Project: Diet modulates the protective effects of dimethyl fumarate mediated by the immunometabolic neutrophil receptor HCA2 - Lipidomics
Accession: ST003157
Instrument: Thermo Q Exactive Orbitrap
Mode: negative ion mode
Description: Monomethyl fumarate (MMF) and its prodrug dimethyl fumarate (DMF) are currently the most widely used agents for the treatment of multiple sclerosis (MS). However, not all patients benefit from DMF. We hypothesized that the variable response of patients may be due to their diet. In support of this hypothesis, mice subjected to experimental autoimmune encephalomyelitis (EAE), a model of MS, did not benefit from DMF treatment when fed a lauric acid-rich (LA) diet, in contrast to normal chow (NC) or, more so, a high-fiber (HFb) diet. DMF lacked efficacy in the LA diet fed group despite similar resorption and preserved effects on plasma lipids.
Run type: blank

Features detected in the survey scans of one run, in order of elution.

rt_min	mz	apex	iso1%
28.36	716.462	2.1e4	-
28.36	1114.309	2.0e4	-
28.36	704.896	1.9e4	-
28.36	1005.322	1.6e4	-
28.36	834.908	1.6e4	-
28.38	1299.777	2.3e4	-
28.38	1148.808	2.1e4	-
28.38	916.852	2.0e4	-
28.38	579.873	2.0e4	-
28.38	1390.205	1.9e4	-
28.38	937.838	1.8e4	-
28.40	1138.927	2.5e4	-
28.40	976.767	2.2e4	-
28.40	808.837	2.1e4	-
28.40	673.449	1.4e4	-
28.42	860.566	2.1e4	-
28.42	740.849	1.9e4	-
28.42	770.093	1.8e4	-
28.45	828.850	2.4e4	-
28.45	991.808	2.3e4	-
28.45	923.822	2.0e4	-
28.45	735.460	1.8e4	-
28.45	970.337	1.8e4	-
28.45	766.920	1.5e4	-
28.47	731.835	2.1e4	-
28.47	566.129	1.9e4	-
28.47	821.841	1.9e4	-
28.47	434.893	1.9e4	-
28.47	1418.240	1.8e4	-
28.47	732.384	1.6e4	-
28.47	571.869	1.6e4	-
28.47	453.904	1.6e4	-
28.49	647.861	2.5e4	-
28.49	746.512	2.5e4	-
28.49	1168.785	2.3e4	-
28.49	663.848	1.8e4	-
28.49	929.337	1.7e4	-
28.49	672.906	1.6e4	-
28.51	1166.961	2.6e4	-
28.51	855.835	2.5e4	-
28.51	699.479	2.0e4	-
28.54	753.853	2.7e4	-
28.54	924.786	2.2e4	-
28.54	1351.774	1.7e4	-
28.56	1042.806	2.7e4	-
28.56	566.901	2.3e4	-
28.58	1394.720	2.7e4	-
28.58	1192.755	2.7e4	-
28.58	1182.723	2.4e4	-
28.58	804.817	2.0e4	-
28.60	976.765	2.5e4	-
28.60	497.168	2.2e4	-
28.60	604.872	2.1e4	-
28.60	1031.310	2.0e4	-
28.60	1090.778	1.9e4	-
28.63	783.105	2.4e4	-
28.63	883.648	2.3e4	-
28.63	1139.808	2.2e4	-
28.63	997.323	2.1e4	-
28.63	1098.864	2.0e4	-
28.63	1196.740	2.0e4	-
28.63	966.739	1.6e4	-
28.63	460.331	1.5e4	-
28.65	1084.811	2.4e4	-
28.65	987.068	2.3e4	-
28.65	1070.795	2.3e4	-
28.65	297.153	2.2e4	-
28.65	1265.982	2.1e4	-
28.65	1365.973	1.9e4	-
28.65	1295.083	1.9e4	-
28.65	910.677	1.8e4	-
28.65	840.634	1.5e4	-
28.68	750.462	2.3e4	-
28.68	452.151	2.2e4	-
28.68	848.865	2.1e4	-
28.68	1051.776	2.1e4	-
28.68	571.869	1.6e4	-
28.70	971.830	2.4e4	-
28.70	1112.820	2.2e4	-
28.70	944.854	2.2e4	-
28.70	917.632	2.0e4	-
28.70	1055.787	1.9e4	-
28.72	1353.750	2.5e4	-
28.72	1124.766	2.4e4	-
28.72	1107.805	2.4e4	-
28.72	1004.332	2.3e4	-
28.72	1267.052	2.3e4	-
28.72	1389.206	2.3e4	-
28.72	439.102	2.2e4	-
28.72	718.445	2.2e4	-
28.72	937.072	1.7e4	-
28.72	646.941	1.6e4	-
28.74	715.848	2.4e4	-
28.74	594.883	2.2e4	-
28.74	793.360	1.7e4	-
28.74	674.886	1.7e4	-
28.74	600.854	1.6e4	-
28.74	755.746	1.6e4	-
28.74	265.148	1.5e4	-
28.76	1173.798	2.8e4	95
28.76	821.498	2.1e4	115
28.76	1476.723	2.0e4	-
28.76	963.331	1.9e4	-
28.76	715.117	1.7e4	-
28.78	604.919	2.8e4	-
28.78	502.845	2.7e4	-
28.78	1333.142	2.5e4	-
28.78	1098.805	2.4e4	-
28.78	987.796	1.9e4	-
28.78	1080.312	1.6e4	-
28.78	846.584	1.6e4	-
28.80	1206.770	2.3e4	-
28.80	1268.056	2.3e4	-
28.80	867.811	2.3e4	-
28.80	896.837	2.2e4	-
28.80	992.773	1.9e4	-
28.83	1286.770	2.5e4	-
28.83	767.363	2.3e4	-
28.83	685.866	2.0e4	-
28.83	480.954	2.0e4	-
28.83	836.888	1.8e4	-
28.85	933.826	2.4e4	-
28.85	889.827	1.9e4	-
28.85	672.861	1.6e4	-
28.87	724.429	2.3e4	-
28.89	851.092	2.8e4	-
28.89	1072.319	2.4e4	-
28.92	1137.783	2.2e4	100
28.92	1202.784	2.2e4	-
28.92	1044.752	2.1e4	-
28.92	924.788	1.9e4	-
28.92	692.447	1.8e4	-
28.92	763.491	1.6e4	-
28.94	1123.776	2.1e4	-
28.94	566.130	1.9e4	-
28.94	784.536	1.9e4	-
28.96	1114.734	2.5e4	-
28.96	434.893	2.0e4	-
28.96	682.858	1.6e4	-
28.99	966.739	2.8e4	-
28.99	783.836	2.6e4	-
28.99	1334.145	2.5e4	-
28.99	1022.796	2.4e4	-
28.99	1215.800	2.3e4	-
28.99	851.822	2.3e4	-
28.99	1223.023	2.2e4	-
28.99	729.476	1.9e4	-
28.99	938.708	1.7e4	-
29.01	740.894	2.2e4	-
29.01	1112.821	2.2e4	-
29.01	1241.783	2.1e4	-
29.01	674.725	1.7e4	-
29.01	937.074	1.4e4	-
29.04	1098.865	2.7e4	-
29.04	910.677	2.5e4	-
29.04	473.091	2.5e4	-
29.04	1239.020	2.4e4	-
29.04	855.617	2.3e4	-
29.04	1141.798	2.2e4	-
29.04	1241.022	2.1e4	-
29.04	774.543	1.9e4	-
29.04	1389.204	1.6e4	-
29.06	757.543	2.4e4	-
29.06	840.791	2.4e4	-
29.06	793.360	2.2e4	-
29.06	903.846	1.8e4	-
29.08	983.789	2.7e4	-
29.08	1148.814	2.5e4	-
29.08	1274.759	2.4e4	-
29.08	1408.735	2.3e4	-
29.08	812.603	2.1e4	-
29.08	528.816	1.8e4	-
29.08	1166.792	1.7e4	-
29.10	393.172	2.4e4	-
29.10	821.841	2.2e4	-
29.10	1166.959	1.9e4	-
29.10	834.908	1.7e4	-
29.13	772.804	2.7e4	-
29.13	1182.721	1.8e4	-
29.13	992.773	1.8e4	-
29.13	639.858	1.8e4	-
29.15	827.354	2.1e4	-
29.15	808.836	1.8e4	-
29.15	568.840	1.8e4	-
29.15	835.855	1.7e4	-
29.17	916.854	2.4e4	-
29.17	647.861	2.4e4	-
29.17	692.792	2.3e4	-
29.17	1012.840	2.3e4	-
29.17	1067.807	1.9e4	-
29.17	673.449	1.9e4	-
29.17	900.648	1.8e4	-
29.17	1119.762	1.4e4	-
29.19	1156.929	2.4e4	-
29.19	965.823	2.1e4	-
29.19	778.494	1.6e4	-
29.21	978.333	1.7e4	-
29.24	1215.803	2.8e4	-
29.24	1127.898	2.4e4	-
29.24	1052.831	1.8e4	-
